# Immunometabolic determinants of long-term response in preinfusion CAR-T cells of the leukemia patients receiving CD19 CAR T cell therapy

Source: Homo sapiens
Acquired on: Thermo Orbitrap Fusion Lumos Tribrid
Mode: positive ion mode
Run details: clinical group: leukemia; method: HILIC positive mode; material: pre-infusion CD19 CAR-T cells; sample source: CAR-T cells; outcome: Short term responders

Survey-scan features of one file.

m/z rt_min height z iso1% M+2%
398.987 7.29 9.2e4 - - -
115.086 7.30 6.5e5 1 7 -
126.136 7.32 7.6e5 - - -
83.060 7.33 5.3e5 1 8 -
387.055 7.33 1.5e5 - - -
157.134 7.33 9.3e4 - - -
97.076 7.34 3.7e5 - - -
628.128 7.34 8.8e4 - - -
117.066 7.35 4.7e5 - - -
781.248 7.35 3.9e5 1 25 16
277.062 7.35 2.4e5 - - -
237.091 7.35 2.1e5 - - -
213.090 7.35 1.1e5 - - -
759.266 7.36 3.0e5 1 34 18
737.285 7.36 2.6e5 1 39 -
323.063 7.36 1.1e5 - - -
601.109 7.37 1.8e5 1 28 39
267.096 7.37 1.4e5 - - -
259.072 7.37 8.2e4 - - -
341.029 7.38 4.3e5 - - -
368.047 7.38 3.0e5 - - -
299.044 7.38 2.0e5 - - -
343.025 7.38 1.6e5 - - -
245.114 7.38 1.3e5 - - -
403.029 7.38 1.3e5 - - -
92.037 7.39 1.6e5 - - -
462.920 7.42 1.3e5 1 26 -
438.883 7.42 9.0e4 - - -
324.922 7.43 1.1e5 - - -
97.076 7.44 3.7e5 - - -
87.092 7.46 3.9e5 - - -
110.027 7.46 1.9e5 - - -
153.991 7.46 1.4e5 - - -
80.131 7.48 3.7e5 - - -
83.060 7.49 5.3e5 - - -
326.976 7.49 2.1e5 - - -
98.071 7.49 1.4e5 - - -
177.014 7.49 1.1e5 - - -
402.899 7.49 9.7e4 - - -
189.970 7.49 9.7e4 - - -
97.076 7.50 3.6e5 - - -
198.995 7.50 1.1e5 - - -
302.940 7.50 4.5e5 1 15 -
271.973 7.50 2.3e5 - - -
267.009 7.50 1.4e5 - - -
356.881 7.50 1.1e5 - - -
242.973 7.50 1.0e5 - - -
362.906 7.50 9.2e4 - - -
124.052 7.51 3.8e5 - - -
131.081 7.51 1.9e5 - - -
380.917 7.51 1.5e5 1 22 -
338.870 7.51 1.4e5 - - -
404.953 7.51 1.4e5 - - -
498.850 7.51 8.2e4 - - -
131.118 7.53 8.4e5 - - -
83.060 7.53 5.6e5 - - -
122.096 7.55 6.6e5 - - -
125.107 7.55 3.0e5 - - -
100.076 7.57 2.2e5 - - -
87.092 7.58 3.8e5 - - -
132.077 7.58 6.2e5 - - -
131.118 7.59 8.4e5 - - -
147.076 7.59 8.8e4 - - -
125.107 7.60 3.2e5 - - -
176.029 7.62 1.1e5 - - -
83.060 7.63 5.7e5 - - -
122.081 7.63 2.5e5 - - -
134.019 7.63 1.6e5 - - -
107.967 7.64 2.8e5 - - -
82.945 7.64 9.6e4 - - -
97.076 7.65 4.1e5 - - -
132.065 7.65 3.4e5 - - -
98.071 7.65 1.1e5 - - -
176.041 7.65 8.2e4 - - -
126.136 7.65 5.9e5 - - -
87.092 7.65 4.4e5 - - -
146.092 7.65 2.5e5 - - -
80.948 7.66 2.5e5 - - -
131.118 7.67 8.1e5 - - -
264.097 7.67 1.7e5 - - -
154.059 7.67 8.9e4 - - -
242.115 7.68 5.1e5 1 8 -
107.967 7.69 2.7e5 - - -
188.103 7.69 2.5e5 1 10 -
97.076 7.71 3.7e5 - - -
162.907 7.74 1.2e5 - - -
164.930 7.76 3.5e5 - - -
97.076 7.77 4.5e5 - - -
142.948 7.78 3.4e5 - - -
225.208 7.79 5.1e5 - - -
195.080 7.79 3.0e5 - - -
217.062 7.79 2.6e5 - - -
239.044 7.79 1.4e5 - - -
139.123 7.79 9.7e4 - - -
97.076 7.82 3.8e5 - - -
131.118 7.83 7.9e5 - - -
393.054 7.83 3.8e5 1 11 28
83.060 7.85 6.0e5 - - -
90.055 7.85 2.6e5 - - -
420.073 7.85 1.8e5 - - -
164.029 7.86 2.0e5 - - -
417.098 7.86 1.4e5 - - -
104.071 7.87 3.6e5 - - -
160.133 7.87 1.8e5 - - -
125.107 7.88 3.4e5 - - -
264.159 7.88 1.7e5 - - -
117.066 7.89 1.8e5 - - -
241.071 7.89 1.1e5 - - -
423.064 7.89 9.1e5 - - -
83.060 7.89 6.0e5 - - -
120.066 7.89 5.0e5 - - -
129.066 7.89 3.0e5 - - -
347.094 7.89 2.2e5 - - -
74.060 7.89 1.1e5 - - -
450.083 7.90 3.7e5 1 16 -
126.136 7.91 5.8e5 - - -
102.055 7.91 1.3e5 - - -
369.076 7.91 9.7e4 - - -
104.071 7.92 4.9e5 - - -
87.092 7.92 4.2e5 - - -
80.131 7.92 3.5e5 - - -
677.211 7.92 1.1e5 - - -
447.109 7.93 4.0e5 1 14 -
387.087 7.93 3.1e5 - - -
100.076 7.93 3.0e5 - - -
331.143 7.93 1.7e5 - - -
349.132 7.93 1.5e5 - - -
111.092 7.93 1.2e5 - - -
158.154 7.93 1.2e5 - - -
386.124 7.93 1.2e5 - - -
729.203 7.93 1.2e5 - - -
707.221 7.93 1.1e5 - - -
85.028 7.93 8.9e4 - - -
365.132 7.94 2.1e5 - - -
97.028 7.94 1.4e5 - - -
424.068 7.94 1.3e5 - - -
365.127 7.94 1.2e5 - - -
90.055 7.95 5.6e5 - - -
425.061 7.95 2.9e5 - - -
174.087 7.95 1.4e5 - - -
266.173 7.95 1.4e5 - - -
288.087 7.95 9.8e4 - - -
333.079 7.95 8.6e4 - - -
359.125 7.96 3.9e5 - - -
217.130 7.96 1.0e5 - - -
485.064 7.97 4.0e5 1 16 -
351.069 7.97 2.3e5 - - -
430.162 7.97 1.9e5 1 34 -
765.179 7.97 1.8e5 - - -
363.090 7.97 1.8e5 - - -
441.092 7.97 1.7e5 - - -
381.079 7.97 1.7e5 1 24 -
101.060 7.97 1.6e5 - - -
178.284 7.97 1.3e5 - - -
325.113 7.97 9.9e4 - - -
406.132 7.97 9.4e4 - - -
501.199 7.97 8.7e4 - - -
360.150 7.98 5.2e5 - - -
127.039 7.98 9.7e4 - - -
122.096 7.99 7.5e5 - - -
146.118 7.99 6.9e5 - - -
148.043 7.99 2.1e5 - - -
462.119 7.99 1.1e5 - - -
83.060 8.00 5.9e5 - - -
503.908 8.00 1.2e5 - - -
131.118 8.02 8.9e5 - - -
247.058 8.02 2.6e5 - - -
269.040 8.02 2.2e5 - - -
291.022 8.02 1.7e5 - - -
120.003 8.02 1.1e5 - - -
252.144 8.02 1.0e5 - - -
97.076 8.05 4.0e5 1 7 -
334.111 8.05 2.1e5 - - -
83.060 8.06 6.1e5 - - -
107.967 8.06 1.9e5 - - -
312.129 8.06 1.8e5 - - -
395.051 8.06 9.5e4 - - -
203.114 8.06 1.2e5 - - -
393.054 8.09 3.2e5 - - -
80.948 8.09 1.5e5 - - -
98.071 8.09 1.2e5 - - -
420.073 8.10 1.3e5 - - -
97.076 8.11 4.4e5 - - -
255.101 8.11 1.7e5 - - -
277.083 8.11 1.5e5 - - -
83.060 8.12 5.8e5 - - -
75.100 8.12 8.5e4 - - -
257.090 8.13 1.5e5 - - -
279.072 8.13 8.7e4 - - -
131.118 8.15 8.5e5 - - -
252.144 8.15 1.7e5 - - -
362.095 8.15 1.1e5 - - -
400.051 8.16 2.5e5 - - -
365.070 8.16 1.7e5 - - -
258.094 8.16 8.4e4 - - -
197.103 8.17 4.1e5 - - -
338.051 8.17 3.0e5 - - -
131.118 8.18 9.1e5 - - -
592.197 8.18 1.0e5 - - -
120.081 8.18 1.0e5 - - -
221.019 8.19 3.1e5 - - -
340.048 8.19 9.6e4 - - -
83.060 8.20 5.4e5 - - -
104.107 8.20 2.4e5 - - -
296.066 8.20 1.3e5 - - -
184.073 8.20 9.4e4 - - -
448.143 8.21 1.5e5 - - -
84.044 8.22 8.4e5 1 6 -
101.071 8.22 2.9e5 - - -
455.054 8.22 2.1e5 - - -
166.053 8.22 1.2e5 - - -
169.058 8.23 1.4e5 - - -
295.103 8.23 1.2e5 - - -
359.091 8.23 8.2e4 - - -
310.999 8.24 1.2e5 - - -
211.192 8.24 8.1e4 - - -
83.060 8.25 5.5e5 - - -
277.083 8.27 9.9e4 - - -
156.113 8.28 1.0e5 - - -
87.092 8.29 4.3e5 - - -
124.052 8.29 4.1e5 1 7 -
106.050 8.29 2.0e5 - - -
150.014 8.29 1.5e5 - - -
178.283 8.29 9.0e4 - - -
97.076 8.30 4.2e5 1 7 -
83.060 8.33 5.2e5 - - -
255.101 8.34 1.5e5 - - -
288.203 8.35 1.5e5 - - -
162.907 8.35 9.9e4 - - -
385.129 8.36 1.7e5 - - -
203.053 8.36 9.1e4 - - -
96.044 8.37 2.9e5 - - -
133.061 8.38 7.6e5 1 6 -
97.076 8.38 4.0e5 - - -
177.025 8.38 2.3e5 - - -
83.060 8.39 5.7e5 - - -
379.986 8.40 1.7e5 - - -
310.114 8.40 1.2e5 - - -
198.053 8.41 2.7e5 - - -
195.003 8.41 2.6e5 - - -
332.095 8.41 1.2e5 - - -
475.083 8.41 8.9e4 - - -
176.103 8.42 1.4e5 - - -
365.105 8.43 7.3e5 1 15 -
97.076 8.43 3.9e5 1 5 -
159.076 8.44 1.2e5 - - -
100.087 8.46 8.4e4 - - -
137.071 8.47 9.3e4 - - -
236.951 8.47 8.6e4 - - -
214.969 8.48 5.9e5 - - -
164.930 8.48 4.3e5 - - -
334.928 8.48 1.5e5 - - -
180.979 8.48 1.2e5 - - -
247.129 8.51 1.1e5 - - -
122.081 8.52 4.9e5 - - -
229.202 8.54 1.7e5 - - -
474.173 8.54 8.6e4 - - -
717.114 8.55 3.5e5 1 30 -
137.059 8.55 1.3e5 - - -
204.087 8.55 1.2e5 - - -
695.133 8.56 3.9e5 1 26 -
97.076 8.56 3.8e5 - - -
511.993 8.56 2.6e5 1 15 -
266.088 8.56 2.4e5 1 13 -
113.071 8.56 2.4e5 - - -
739.096 8.56 1.5e5 - - -
427.044 8.56 1.5e5 - - -
414.016 8.56 1.3e5 - - -
346.055 8.56 1.3e5 - - -
106.086 8.56 1.2e5 - - -
345.071 8.56 1.1e5 - - -
403.990 8.56 1.0e5 - - -
364.065 8.57 6.3e5 1 10 -
212.078 8.57 4.5e5 1 10 -
355.069 8.57 2.8e5 - - -
426.048 8.57 1.3e5 - - -
386.026 8.57 1.3e5 - - -
194.067 8.57 1.0e5 - - -
358.104 8.57 8.6e4 - - -
349.118 8.57 8.1e5 1 14 -
170.165 8.58 7.0e5 1 11 -
90.091 8.58 3.0e5 - - -
490.011 8.58 2.9e5 1 17 -
178.284 8.58 1.5e5 - - -
386.047 8.58 1.2e5 - - -
402.131 8.58 8.7e4 - - -
248.124 8.59 3.1e5 1 12 -
80.131 8.59 2.6e5 - - -
148.061 8.59 1.0e5 - - -
380.149 8.60 2.7e5 - - -
247.094 8.61 5.7e5 - - -
228.020 8.61 4.7e5 - - -
126.136 8.63 5.4e5 1 6 -
183.094 8.63 1.4e5 - - -
137.071 8.63 9.7e4 - - -
210.993 8.64 3.3e5 - - -
252.020 8.65 7.3e5 1 9 -
124.052 8.65 5.0e5 - - -
123.055 8.65 4.3e5 - - -
466.984 8.65 2.6e5 - - -
229.004 8.65 2.4e5 - - -
97.028 8.65 2.2e5 - - -
488.966 8.65 1.7e5 - - -
361.066 8.65 1.3e5 - - -
193.064 8.65 9.7e4 - - -
694.087 8.65 9.6e4 - - -
200.023 8.65 1.7e5 - - -
83.060 8.66 5.5e5 - - -
393.109 8.66 1.1e5 - - -
147.022 8.66 9.1e4 - - -
162.076 8.66 8.8e4 - - -
199.999 8.66 8.7e4 - - -
206.102 8.67 8.7e5 1 9 -
175.071 8.67 2.4e5 - - -
126.136 8.68 4.7e5 - - -
158.012 8.68 2.6e5 - - -
165.051 8.68 2.5e5 - - -
159.970 8.68 1.3e5 - - -
188.092 8.68 1.2e5 - - -
87.092 8.69 4.5e5 - - -
97.076 8.69 3.4e5 - - -
274.990 8.69 1.6e5 - - -
140.002 8.70 7.7e5 - - -
130.050 8.70 3.7e5 - - -
141.983 8.70 9.3e4 - - -
115.087 8.71 7.4e5 - - -
181.029 8.71 5.5e5 1 9 -
83.060 8.71 5.4e5 - - -
241.023 8.71 1.6e5 - - -
157.975 8.72 2.8e5 - - -
139.988 8.72 2.8e5 - - -
294.006 8.72 9.3e4 - - -
393.018 8.72 4.7e5 - - -
96.044 8.72 3.4e5 - - -
311.983 8.72 3.1e5 - - -
268.140 8.72 1.8e5 - - -
333.965 8.72 1.6e5 - - -
236.998 8.72 1.6e5 - - -
227.034 8.72 1.3e5 - - -
175.985 8.72 1.2e5 - - -
264.001 8.72 1.1e5 - - -
170.092 8.72 9.2e4 - - -
182.079 8.72 9.2e4 - - -
192.024 8.73 6.4e5 - - -
490.995 8.73 2.2e5 - - -
203.150 8.73 2.2e5 - - -
351.033 8.73 1.2e5 - - -
305.967 8.73 1.0e5 - - -
262.907 8.74 7.9e5 - - -
382.866 8.74 2.2e5 - - -
346.910 8.74 2.1e5 - - -
290.001 8.74 1.5e5 - - -
301.957 8.74 1.5e5 - - -
496.107 8.74 1.5e5 - - -
352.055 8.74 1.4e5 - - -
365.113 8.74 1.4e5 - - -
283.984 8.74 1.2e5 - - -
300.892 8.74 1.2e5 - - -
323.939 8.74 8.2e4 - - -
381.961 8.75 1.2e5 - - -
531.034 8.76 1.0e5 - - -
149.057 8.76 8.8e4 - - -
330.073 8.77 7.1e5 - - -
428.017 8.77 2.4e5 - - -
330.041 8.77 1.8e5 - - -
188.176 8.77 1.0e5 - - -
512.020 8.77 8.3e4 - - -
563.913 8.78 4.3e5 1 13 -
170.042 8.78 4.0e5 - - -
465.937 8.78 3.2e5 - - -
585.895 8.78 1.0e5 - - -
356.076 8.78 9.1e4 - - -
358.876 8.80 6.0e5 - - -
396.861 8.80 2.7e5 1 12 -
120.966 8.80 1.2e5 - - -
625.967 8.80 9.4e4 - - -
216.146 8.80 8.7e4 - - -
331.076 8.80 8.2e4 - - -
98.984 8.81 8.1e5 - - -
556.793 8.81 3.3e5 - - -
196.961 8.81 2.7e5 - - -
636.760 8.81 1.4e5 - - -
316.895 8.81 1.1e5 - - -
253.008 8.81 1.0e5 - - -
297.991 8.81 9.9e4 - - -
201.997 8.81 9.4e4 - - -
421.898 8.81 8.9e4 - - -
518.874 8.82 4.6e5 1 14 -
460.824 8.82 4.1e5 1 7 -
433.887 8.82 3.7e5 - - -
654.770 8.82 3.0e5 1 12 -
353.921 8.82 2.4e5 - - -
598.840 8.82 2.2e5 1 13 -
462.944 8.82 1.8e5 - - -
514.837 8.82 1.6e5 - - -
540.833 8.82 1.3e5 - - -
658.742 8.82 1.2e5 - - -
535.901 8.82 9.9e4 - - -
176.962 8.83 1.0e5 - - -
420.897 8.83 7.7e5 - - -
